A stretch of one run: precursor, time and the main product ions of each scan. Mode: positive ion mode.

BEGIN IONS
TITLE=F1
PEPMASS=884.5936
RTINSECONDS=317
100.1107 7
121.0682 6
133.0849 7
134.0954 9
147.0794 12
177.1115 7
191.1075 7
199.1536 5
211.1296 6
233.1893 16
244.1331 100
245.1331 11
259.2043 10
275.1987 10
277.2154 19
344.2485 6
361.1472 6
404.2026 6
422.2104 7
638.3640 5
867.5729 8
868.5640 6
881.3591 6
881.4854 41
882.4869 31
884.5939 67
END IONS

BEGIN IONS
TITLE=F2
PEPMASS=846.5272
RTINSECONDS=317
842.5764 7
843.5934 4
846.5244 100
END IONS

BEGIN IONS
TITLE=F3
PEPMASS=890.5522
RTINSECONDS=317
191.1081 10
886.5982 17
890.5527 100
END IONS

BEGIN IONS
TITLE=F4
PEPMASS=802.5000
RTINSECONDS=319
165.0801 2
271.1466 2
781.5277 2
798.5418 3
799.5606 3
800.5344 3
800.7795 2
802.5012 100
END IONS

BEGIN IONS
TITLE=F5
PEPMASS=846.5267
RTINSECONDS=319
842.5660 9
843.5738 5
846.5246 100
END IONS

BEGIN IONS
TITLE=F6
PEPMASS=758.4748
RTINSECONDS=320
259.1184 2
303.1369 2
754.5249 5
755.5172 4
758.4746 100
END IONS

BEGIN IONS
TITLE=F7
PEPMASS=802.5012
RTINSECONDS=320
133.0863 3
164.1192 2
798.5452 7
799.5402 3
802.5015 100
END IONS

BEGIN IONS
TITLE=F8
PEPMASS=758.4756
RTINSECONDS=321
754.5153 5
755.5345 3
758.4746 100
END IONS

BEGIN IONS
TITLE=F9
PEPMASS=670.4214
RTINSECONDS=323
669.4195 100
670.4217 34
END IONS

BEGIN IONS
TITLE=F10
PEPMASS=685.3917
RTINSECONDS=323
683.3093 5
685.3922 100
END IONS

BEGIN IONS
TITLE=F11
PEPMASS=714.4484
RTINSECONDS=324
625.4252 1
693.4667 1
710.4960 3
710.7809 1
711.4973 2
712.4142 1
712.5020 2
712.7946 1
714.4487 100
END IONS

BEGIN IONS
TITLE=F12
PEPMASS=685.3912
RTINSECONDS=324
171.0780 4
685.3925 100
END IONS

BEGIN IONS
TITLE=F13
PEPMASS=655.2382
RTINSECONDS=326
233.1912 7
467.1995 4
495.2490 4
497.2039 4
505.2229 4
508.1712 4
509.2119 3
510.2263 5
521.2122 4
523.1990 8
525.2097 4
533.2184 4
534.2383 3
539.2256 7
540.2390 10
541.2374 5
551.2297 10
552.2330 6
553.2084 11
554.2067 6
563.1971 4
566.2076 5
568.2328 28
569.2391 11
580.1993 4
595.2197 4
653.2265 13
655.2395 100
END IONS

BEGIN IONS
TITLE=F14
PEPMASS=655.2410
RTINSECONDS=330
370.3533 3
482.2147 3
489.1814 2
493.2220 3
495.2295 4
497.2222 4
504.2225 3
505.2249 4
506.2294 2
507.2045 2
509.2147 6
510.2283 3
511.2299 3
523.2015 10
524.2020 6
525.2129 6
533.2155 3
534.2226 4
534.3391 3
535.1996 4
536.2128 3
539.2284 17
540.2306 15
541.2432 3
551.2281 8
552.2305 4
553.2100 14
554.2097 7
568.2316 22
569.2333 8
570.2309 3
595.2128 2
597.2296 2
611.2475 2
653.2273 2
655.2397 100
END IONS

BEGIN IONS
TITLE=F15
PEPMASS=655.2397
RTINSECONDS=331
313.2808 5
463.2076 6
491.2131 7
496.2416 8
497.2164 8
509.2274 5
510.2198 7
518.1973 6
523.1906 6
525.2131 6
539.2321 6
540.2421 5
551.2267 19
552.2071 8
553.2151 15
554.2080 5
568.2318 24
569.2360 6
580.1950 7
595.2295 6
652.2043 6
653.2169 8
655.2400 100
END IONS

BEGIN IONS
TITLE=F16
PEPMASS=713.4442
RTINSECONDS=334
278.2231 4
361.2365 5
693.4545 3
709.4823 5
710.4905 4
713.4412 100
END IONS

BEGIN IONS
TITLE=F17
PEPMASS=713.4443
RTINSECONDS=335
709.4949 4
710.4933 6
713.4451 100
END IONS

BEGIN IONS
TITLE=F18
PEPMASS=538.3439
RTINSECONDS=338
115.0764 11
156.0778 7
199.0944 7
215.0870 6
425.2174 5
538.3438 100
END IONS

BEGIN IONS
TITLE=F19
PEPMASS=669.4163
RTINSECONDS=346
568.2599 3
584.2607 5
665.4619 4
666.4515 4
669.4200 100
END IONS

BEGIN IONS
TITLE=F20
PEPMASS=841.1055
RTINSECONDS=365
140.0520 3
263.1225 8
285.1021 20
395.0730 34
396.0750 9
397.0700 17
398.0690 4
399.0654 5
431.0491 100
432.0528 26
433.0465 97
434.0499 17
435.0424 25
436.0460 3
END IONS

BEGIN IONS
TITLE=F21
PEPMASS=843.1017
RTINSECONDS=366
140.0530 6
263.1213 17
285.1030 27
286.1036 5
287.1017 3
395.0699 33
396.0802 11
397.0712 36
398.0708 10
399.0709 8
431.0481 70
432.0529 34
433.0475 100
433.1634 5
434.0511 24
435.0408 27
436.0415 7
437.0393 5
841.0891 3
END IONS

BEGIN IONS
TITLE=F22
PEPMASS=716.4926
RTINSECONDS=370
224.2013 9
252.1985 9
301.1402 5
386.2835 5
387.2562 8
404.2926 6
435.0446 6
465.3094 7
472.3526 13
518.3475 8
583.4576 8
584.4615 8
627.4508 10
628.4515 9
716.4917 100
END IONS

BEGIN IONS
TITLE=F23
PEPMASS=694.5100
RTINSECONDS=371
139.1112 6
224.2025 12
225.2026 3
252.1957 100
253.1999 19
365.2799 52
366.2836 12
605.4635 18
606.4604 11
END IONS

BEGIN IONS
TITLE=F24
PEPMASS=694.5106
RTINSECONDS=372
139.1139 5
224.1989 14
252.1953 100
253.1996 8
254.2007 3
365.2787 50
366.2819 16
367.2861 5
605.4610 15
606.4671 9
607.4665 5
END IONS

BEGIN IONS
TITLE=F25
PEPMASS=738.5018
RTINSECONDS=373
734.5475 10
735.5641 9
738.5049 100
END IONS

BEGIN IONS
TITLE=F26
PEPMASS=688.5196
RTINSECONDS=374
133.0846 36
177.1102 11
415.2556 6
503.3047 26
504.3119 7
671.4948 6
673.5049 6
685.4202 6
688.5193 100
END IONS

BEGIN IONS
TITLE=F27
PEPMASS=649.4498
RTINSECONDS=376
460.2742 5
461.2802 7
646.5059 4
649.4488 100
END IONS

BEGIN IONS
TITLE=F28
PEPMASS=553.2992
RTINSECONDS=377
337.1042 4
493.2777 5
551.3536 12
553.2981 100
END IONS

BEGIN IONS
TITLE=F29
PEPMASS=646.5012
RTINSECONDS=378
133.0856 20
177.1133 14
221.1387 5
353.2149 6
416.2477 4
459.2800 63
460.2823 15
461.2904 7
627.4670 13
628.4457 5
644.4941 100
646.4980 10
END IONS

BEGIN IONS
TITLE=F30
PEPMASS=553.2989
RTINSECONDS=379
129.0937 3
294.2450 3
425.2078 4
551.3539 19
553.2967 100
END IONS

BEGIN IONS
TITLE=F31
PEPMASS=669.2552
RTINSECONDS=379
490.2036 7
495.2339 4
504.2159 5
505.2146 6
511.2265 4
512.2424 4
518.1961 5
523.2303 6
533.2172 10
534.2140 4
539.2249 9
549.2172 4
553.2456 25
553.3016 5
554.2470 12
555.2601 5
564.2330 4
565.2459 5
567.2239 26
568.2205 15
569.2227 6
582.2452 37
583.2502 12
595.2258 4
666.4229 5
667.2278 7
669.2543 100
END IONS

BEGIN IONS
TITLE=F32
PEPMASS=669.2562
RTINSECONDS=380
511.2345 3
518.2007 4
520.1921 3
523.2433 4
525.2478 3
532.2140 4
533.2173 11
534.2213 4
535.2007 3
537.2461 3
538.2495 4
539.2290 3
551.2217 3
553.2470 22
554.2485 13
555.2523 5
556.2480 3
564.2387 4
565.2472 8
566.2061 3
567.2250 22
568.2224 9
569.2358 4
582.2467 38
582.3311 3
583.2513 17
584.2477 4
595.2078 5
667.4048 3
669.2553 100
END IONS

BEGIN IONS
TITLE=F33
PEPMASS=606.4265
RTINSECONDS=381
605.4230 100
606.4297 31
END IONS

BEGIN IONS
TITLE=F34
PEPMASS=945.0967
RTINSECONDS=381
134.0966 4
135.0793 10
173.0970 6
206.9951 6
209.1187 15
390.1107 8
447.0660 82
448.0693 21
449.0649 50
450.0699 18
451.0671 7
483.0435 100
484.0502 33
485.0417 73
486.0450 29
487.0391 27
488.0468 7
493.2690 6
494.2585 7
778.4017 4
END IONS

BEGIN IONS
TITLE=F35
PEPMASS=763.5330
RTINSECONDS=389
651.3931 5
763.5304 100
END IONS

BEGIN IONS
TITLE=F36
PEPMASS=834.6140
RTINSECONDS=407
117.0898 4
133.0852 25
134.0889 4
135.0891 5
175.0988 3
177.1104 10
221.1391 5
635.3824 9
636.3939 7
817.5987 6
834.6147 100
END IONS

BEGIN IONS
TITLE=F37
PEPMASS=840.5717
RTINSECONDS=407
836.6223 9
838.6052 5
840.5744 100
END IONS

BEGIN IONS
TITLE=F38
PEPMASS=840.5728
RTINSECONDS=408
133.0827 8
836.3538 6
836.6187 10
837.6293 6
840.5732 100
END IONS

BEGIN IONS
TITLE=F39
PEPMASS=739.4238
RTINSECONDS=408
739.4230 100
739.5308 6
END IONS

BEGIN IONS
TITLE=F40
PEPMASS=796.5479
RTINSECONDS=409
331.2780 4
793.5952 7
796.5465 100
END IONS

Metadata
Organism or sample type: Cyanobacteria
MS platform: maXis
Study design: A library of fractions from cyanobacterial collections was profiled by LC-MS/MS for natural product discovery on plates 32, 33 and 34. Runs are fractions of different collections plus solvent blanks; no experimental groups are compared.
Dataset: Cyanobacteria Plate 32 33 34
Keywords: cyanobacterial extracts
Accession: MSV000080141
